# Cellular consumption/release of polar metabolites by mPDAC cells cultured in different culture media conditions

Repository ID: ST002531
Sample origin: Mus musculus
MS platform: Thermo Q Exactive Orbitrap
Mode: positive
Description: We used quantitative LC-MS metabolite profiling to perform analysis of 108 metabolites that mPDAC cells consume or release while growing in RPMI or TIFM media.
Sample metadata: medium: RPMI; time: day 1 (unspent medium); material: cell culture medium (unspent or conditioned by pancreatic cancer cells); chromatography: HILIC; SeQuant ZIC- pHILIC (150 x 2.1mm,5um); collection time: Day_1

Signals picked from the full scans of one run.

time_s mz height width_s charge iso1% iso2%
371 370.234 2.7e6 17 1 23 -
371 343.190 1.5e6 15 1 17 -
372 171.113 8.1e6 290 1 10 -
372 132.112 8.3e5 13 - - -
377 132.088 1.0e6 12 - - -
377 207.125 8.4e5 308 1 18 -
377 268.135 8.2e5 15 - - -
378 172.054 8.2e5 21 - - -
379 289.119 8.4e5 21 - - -
383 104.071 8.7e6 26 - - -
388 167.093 1.0e7 16 - - -
388 338.342 2.2e6 336 - - -
389 116.064 1.3e6 13 - - -
389 127.073 8.3e5 14 - - -
389 135.067 7.3e5 16 - - -
390 185.165 3.9e6 25 - - -
391 132.093 1.2e6 13 - - -
391 132.113 7.5e5 14 - - -
392 214.091 2.0e6 30 - - -
392 132.088 1.7e6 8 - - -
394 86.097 3.3e7 10 - - -
394 168.097 4.8e6 14 - - -
395 173.129 9.5e6 15 1 8 -
395 138.122 3.6e6 15 - - -
396 132.102 7.4e8 15 1 7 -
396 343.190 2.1e6 17 1 16 -
397 212.096 4.8e7 31 1 7 1
397 194.085 3.0e6 26 1 9 -
397 370.234 2.6e6 17 1 19 -
397 133.100 2.5e6 13 1 8 -
397 83.061 1.8e6 226 - - -
397 294.101 1.3e6 19 1 11 -
398 118.087 6.0e6 45 - - -
398 132.094 1.6e6 12 - - -
398 132.086 1.3e6 6 - - -
399 86.097 3.2e7 11 1 5 -
399 132.106 5.3e6 13 - - -
399 132.112 1.2e6 14 - - -
399 132.091 9.2e5 14 - - -
399 132.083 6.9e5 6 - - -
401 404.171 2.7e6 12 1 18 -
401 132.118 1.2e6 12 - - -
401 336.085 1.1e6 15 1 23 -
401 141.040 9.2e5 25 - - -
402 273.077 1.3e7 15 1 12 -
402 295.059 3.5e6 17 1 12 -
402 140.037 7.4e5 17 - - -
403 141.034 2.1e7 15 1 5 -
403 312.112 6.2e6 27 1 13 -
410 150.052 1.5e6 14 - - -
413 191.085 7.6e5 14 - - -
414 150.059 2.1e8 17 1 5 5
414 133.032 2.9e7 17 1 4 4
414 155.075 2.4e6 16 - - -
415 104.053 2.0e6 17 1 5 5
415 151.058 1.3e6 18 - - -
416 205.098 2.6e7 19 1 11 1
416 188.071 1.8e7 19 1 11 1
425 104.071 1.1e7 39 - - -
433 135.067 2.6e6 23 - - -
434 280.140 2.9e7 13 1 12 2
434 262.129 7.9e6 13 1 12 1
434 130.050 3.3e6 19 - - -
438 367.151 2.4e6 14 1 18 -
440 165.097 1.2e7 14 - - -
440 104.071 1.1e7 12 - - -
440 147.086 4.8e6 12 - - -
446 344.135 1.1e6 11 1 16 -
447 157.074 1.0e6 16 - - -
449 139.051 4.8e6 7 1 5 -
450 190.108 6.1e6 35 - - -
452 163.081 2.5e6 11 - - -
453 136.107 1.2e6 6 - - -
453 261.091 1.1e6 12 1 14 5
455 263.153 1.0e6 13 - - -
456 265.159 5.5e6 12 - - -
456 72.081 4.6e6 5 - - -
458 136.107 1.5e6 10 - - -
462 118.087 1.6e8 12 1 6 -
462 72.081 7.9e6 10 1 4 -
462 123.103 5.4e6 8 - - -
462 159.113 3.1e6 12 1 7 -
462 356.219 7.0e5 13 1 26 -
463 251.119 4.7e6 11 - - -
464 278.124 1.5e8 14 1 12 2
464 260.114 2.4e7 14 1 12 1
464 300.106 8.2e5 13 1 18 -
465 242.103 8.3e5 13 1 16 -
467 278.137 7.9e5 12 - - -
474 121.088 8.7e7 5 - - -
475 70.065 9.0e6 5 - - -
475 116.066 2.7e6 14 - - -
477 116.080 7.9e5 17 - - -
478 183.116 9.2e6 12 - - -
478 122.085 7.1e5 13 - - -
478 121.081 6.9e5 9 - - -
481 116.071 7.6e8 14 1 0 -
481 121.088 2.8e8 14 1 0 -
481 117.074 4.3e7 13 1 2 1
481 70.065 1.6e7 9 1 4 -
481 120.084 8.3e6 14 - - -
481 157.098 4.7e6 17 - - -
481 74.079 4.2e6 10 - - -
481 162.114 1.9e6 15 - - -
481 241.168 8.2e5 11 - - -
482 231.134 7.3e6 11 1 11 -
482 236.151 4.9e6 11 1 5 -
483 116.075 5.4e6 9 1 12 53
483 121.091 2.0e6 11 - - -
484 74.079 4.4e6 7 - - -
484 116.077 2.7e6 9 - - -
484 327.159 1.9e6 12 1 16 -
484 116.059 1.2e6 9 - - -
484 116.084 9.9e5 6 - - -
484 121.093 9.3e5 14 - - -
486 122.081 1.4e7 18 1 5 -
487 438.228 1.7e6 9 - - -
489 344.150 4.1e6 12 - - -
489 510.218 2.3e6 11 - - -
489 197.151 1.4e6 13 - - -
489 509.222 1.1e6 11 - - -
489 449.120 7.9e5 14 - - -
490 345.146 2.0e7 12 1 1 -
490 323.164 2.8e6 11 - - -
490 158.093 2.2e6 15 - - -
491 340.191 8.3e6 12 - - -
491 105.043 2.4e6 18 1 6 -
491 339.195 2.0e6 12 - - -
491 504.239 1.4e6 9 1 16 -
491 155.093 1.3e6 18 - - -
491 361.120 1.3e6 11 - - -
491 139.098 1.0e6 12 - - -
491 122.072 7.9e5 13 - - -
493 182.082 6.6e7 14 1 9 -
493 180.075 3.7e7 13 - - -
493 136.076 7.4e6 15 1 9 -
493 234.078 4.2e6 18 - - -
493 194.085 1.6e6 28 1 11 -
493 175.120 1.4e6 14 - - -
493 179.072 1.0e6 14 - - -
493 123.044 9.3e5 15 - - -
493 191.112 9.2e5 19 - - -
494 165.055 7.0e6 15 1 9 -
494 221.102 2.1e6 12 - - -
494 279.093 1.7e6 20 - - -
494 223.108 1.0e6 14 1 13 -
495 104.071 1.5e7 16 - - -
495 366.117 9.3e5 13 - - -
496 147.044 1.1e6 16 - - -
497 344.135 8.6e6 15 - - -
497 284.049 1.7e6 20 - - -
498 326.124 1.0e6 15 1 17 -
503 104.071 1.4e7 5 1 4 -
507 221.126 7.5e5 16 - - -
509 148.043 1.1e6 12 1 6 5
514 104.071 1.4e7 7 - - -
516 399.177 1.2e6 13 - - -
520 328.107 1.4e6 13 1 12 5
520 193.053 8.4e5 12 - - -
521 171.070 2.0e7 12 1 0 4
521 154.044 1.2e6 13 - - -
521 254.163 7.0e5 16 - - -
523 166.054 6.5e6 13 1 5 4
523 108.084 1.7e6 11 - - -
523 274.093 8.1e5 14 1 11 -
523 314.085 7.0e5 14 1 15 -
526 106.087 7.2e5 23 - - -
529 235.121 1.7e6 12 - - -
529 194.118 1.5e6 270 - - -
531 104.071 1.5e7 22 - - -
542 282.119 2.6e6 21 1 13 2
544 137.083 1.7e6 6 - - -
547 711.071 1.3e6 13 1 11 -
548 713.068 1.6e6 13 1 9 82
548 717.062 7.3e5 13 1 7 42
554 180.108 2.8e6 18 - - -
554 174.088 2.0e6 18 1 7 -
554 124.079 1.5e6 4 - - -
554 276.108 1.2e6 8 1 13 -
555 137.083 1.6e7 9 - - -
555 294.119 6.1e6 9 1 13 2
555 119.072 9.2e5 8 1 12 -
556 318.130 6.8e6 12 1 13 2
557 148.118 1.8e7 13 - - -
557 130.107 3.3e6 12 - - -
558 104.071 9.6e6 8 1 5 -
560 102.055 2.6e6 12 1 6 -
561 120.066 7.7e7 12 1 4 1
561 212.096 4.1e7 38 1 7 -
561 124.079 8.4e6 12 - - -
561 110.072 3.3e6 6 1 6 -
561 190.108 3.1e6 39 - - -
561 74.060 1.6e6 9 - - -
562 163.094 1.1e6 13 - - -
563 156.077 3.2e8 15 1 7 -
563 162.097 9.4e7 15 - - -
563 157.074 3.0e6 14 1 7 -
563 115.088 2.2e6 15 - - -
563 178.059 1.6e6 13 - - -
563 81.045 1.1e6 137 - - -
564 161.094 3.4e6 14 - - -
566 156.086 1.2e6 11 - - -
567 156.082 2.0e6 13 - - -
567 158.081 1.2e6 14 - - -
567 199.111 1.2e6 13 - - -
568 133.069 1.6e7 5 - - -
568 93.065 4.9e6 5 - - -
568 132.076 2.8e6 7 - - -
568 132.060 1.5e6 11 - - -
569 301.172 3.9e6 13 - - -
569 214.091 1.9e6 35 - - -
569 83.061 1.5e6 109 - - -
569 156.068 9.4e5 13 - - -
569 156.088 7.1e5 14 - - -
570 266.138 6.7e7 12 1 0 1
570 265.134 3.6e6 12 - - -
570 258.111 3.4e6 12 1 12 -
570 246.170 1.0e6 13 - - -
570 288.119 8.9e5 13 - - -
571 132.076 4.6e6 11 - - -
571 132.070 2.2e6 14 - - -
571 132.080 1.7e6 8 - - -
571 273.109 1.6e6 13 - - -
571 132.053 1.2e6 7 - - -
571 173.092 8.0e5 13 - - -
571 114.055 7.5e5 12 - - -
571 132.050 7.4e5 8 - - -
571 370.111 7.1e5 12 - - -
573 129.066 2.9e6 5 - - -
573 86.060 2.4e6 14 - - -
574 132.066 4.7e8 13 1 0 1
574 309.130 6.1e7 14 1 11 2
574 133.069 2.6e7 9 1 2 1
574 180.087 2.9e6 42 - - -
574 343.154 9.1e5 13 - - -
574 134.092 7.9e5 13 - - -
575 93.065 2.6e7 11 - - -
575 291.119 2.9e6 14 - - -
576 194.085 1.5e6 36 1 17 -
576 390.106 1.1e6 19 - - -
576 132.057 8.0e5 13 - - -
577 129.066 5.3e6 5 - - -
577 105.043 8.0e5 33 - - -
578 134.083 4.9e6 12 - - -
578 391.102 4.6e6 20 1 15 -
580 104.071 1.0e7 26 - - -
580 217.130 8.6e6 13 1 10 -
580 203.053 3.6e6 13 1 9 -
580 307.027 3.0e6 12 - - -
580 234.078 1.7e6 31 - - -
580 244.080 1.6e6 15 - - -
580 385.151 7.5e5 28 - - -
580 306.031 7.4e5 14 - - -
580 284.080 7.2e5 12 - - -
581 198.098 5.9e6 28 - - -
581 386.147 3.2e6 26 1 14 -
581 302.071 2.0e6 36 - - -
581 148.043 7.4e5 11 - - -
583 358.105 1.3e6 14 - - -
584 84.045 7.5e6 5 - - -
584 124.079 1.2e6 11 - - -
584 147.051 9.2e5 8 - - -
586 88.058 7.6e5 5 - - -
587 169.059 1.9e7 9 1 7 -
587 174.076 2.2e6 8 - - -
587 147.066 2.2e6 19 - - -
587 130.043 1.2e6 15 - - -
587 315.128 9.4e5 8 - - -
587 638.232 9.2e5 19 - - -
588 130.045 3.6e6 8 - - -
588 147.092 2.6e6 15 - - -
588 154.098 1.5e6 16 - - -
588 130.062 9.7e5 8 - - -
588 185.033 8.8e5 9 - - -
588 151.048 8.0e5 7 - - -
589 176.094 3.6e6 20 - - -
589 147.058 3.2e6 6 - - -
589 147.097 3.1e6 5 - - -
589 130.034 1.2e6 6 - - -
589 298.163 1.1e6 14 - - -
590 171.077 2.9e7 22 1 7 -
590 146.093 4.9e6 15 - - -
590 131.047 1.9e6 15 - - -
591 147.077 1.7e9 15 1 0 1
591 130.050 6.0e8 18 1 5 -
591 152.094 2.3e8 16 - - -
591 148.080 9.7e7 15 1 1 1
591 135.067 4.8e7 16 - - -
591 84.045 1.4e7 14 1 5 -
591 293.146 5.2e6 13 1 15 -
591 101.071 4.9e6 15 - - -
591 341.050 9.2e5 8 - - -
591 865.321 8.0e5 9 - - -
591 424.003 7.5e5 11 - - -
593 153.090 1.7e6 15 - - -
593 159.559 1.5e6 15 - - -
594 147.071 1.1e7 18 - - -
594 148.074 1.1e7 16 - - -
594 151.090 6.6e6 16 - - -
594 130.045 4.2e6 14 - - -
594 152.088 1.7e6 14 - - -
594 88.058 1.5e6 13 - - -
594 102.055 1.5e6 12 - - -
595 147.086 3.3e6 16 - - -
595 685.187 1.7e6 14 - - -
595 130.058 1.5e6 13 - - -
596 147.090 1.9e6 12 - - -
596 130.036 1.5e6 5 - - -
596 152.099 1.3e6 19 - - -
596 358.165 1.2e6 18 - - -
596 295.114 1.0e6 15 - - -
597 129.026 1.7e7 14 - - -
597 130.054 6.7e6 16 - - -
597 130.056 3.8e6 12 - - -
597 147.063 1.6e6 18 - - -
598 146.053 1.6e6 13 - - -
598 170.053 1.2e6 14 - - -
598 131.022 8.5e5 8 - - -
600 137.075 2.3e6 13 - - -
601 133.061 4.2e7 13 1 5 -
601 182.132 3.8e6 13 - - -
601 268.103 2.0e6 18 1 16 -
601 74.097 8.0e5 25 - - -
607 197.095 5.2e6 11 - - -
607 155.043 3.5e6 17 1 6 -
608 93.065 2.1e6 11 - - -
610 108.084 8.8e6 8 - - -
611 78.046 2.2e6 4 - - -
611 162.077 1.3e6 26 1 9 -
615 156.077 2.4e7 28 1 6 -
615 106.050 1.3e7 5 - - -
615 203.114 1.1e7 12 1 8 1
615 234.078 9.2e5 33 1 11 -
616 147.072 9.0e5 9 - - -
619 78.046 2.6e7 4 - - -
619 109.060 1.7e7 12 - - -
620 76.040 1.7e6 12 1 12 -
621 78.046 2.6e7 7 - - -
621 119.073 1.6e6 12 - - -
623 88.058 1.6e6 5 - - -
625 146.082 1.9e6 68 - - -
625 189.091 1.6e6 9 - - -
626 153.078 2.8e8 12 1 0 1
626 148.061 5.0e7 12 1 5 1
626 135.067 2.8e7 13 - - -
626 152.074 8.8e6 12 - - -
626 176.094 4.3e6 14 - - -
626 118.087 3.8e6 23 - - -
626 214.091 1.8e6 20 - - -
626 106.069 1.2e6 12 - - -
626 134.064 1.1e6 12 - - -
626 154.075 9.2e5 9 - - -
626 197.042 9.2e5 12 - - -
626 364.166 6.9e5 11 - - -
628 204.106 2.1e6 14 - - -
628 153.083 1.5e6 11 - - -
629 182.124 6.0e7 14 - - -
629 165.097 1.8e7 14 - - -
629 271.142 5.6e6 13 - - -
629 181.120 2.1e6 14 - - -
630 206.124 1.1e6 15 - - -
634 338.342 1.4e6 277 - - -
634 220.082 1.0e6 17 1 9 -
635 168.097 5.4e6 12 - - -
635 238.093 9.5e5 18 1 17 -
636 182.023 1.2e6 15 - - -
636 150.086 7.9e5 12 - - -
638 138.059 4.3e7 11 1 0 1
638 134.045 1.2e7 11 1 4 -
638 137.055 1.1e6 11 - - -
639 104.107 1.9e7 5 - - -
640 281.138 1.6e6 13 - - -
642 104.107 3.9e7 4 - - -
645 310.114 6.3e6 12 1 11 2
646 292.103 1.1e6 12 - - -
646 300.188 7.3e5 13 - - -
647 104.107 6.5e7 5 - - -
649 104.071 9.7e6 19 1 5 -
649 255.147 9.6e5 14 - - -
651 104.107 7.1e7 4 1 5 -
651 113.164 3.9e7 19 1 0 -
651 114.167 1.6e6 18 1 6 -
651 212.106 7.3e5 11 - - -
653 104.071 1.0e7 18 - - -
653 118.087 3.8e6 18 - - -
654 105.043 1.2e6 25 1 5 -
654 100.112 7.7e5 31 - - -
661 122.071 7.4e5 14 1 9 -
663 265.113 1.3e7 20 1 11 4
663 263.014 2.8e6 11 1 6 8
664 241.032 7.7e6 13 1 5 8
665 144.048 8.9e5 22 1 6 -
665 122.071 6.9e5 7 1 10 -
666 337.173 1.2e6 10 1 12 -
667 130.050 4.3e6 10 - - -
667 83.061 8.7e5 6 - - -
669 296.098 2.3e6 6 1 10 -
669 278.088 1.0e6 6 1 11 -
680 104.107 3.3e6 11 - - -
681 230.099 8.3e5 13 - - -
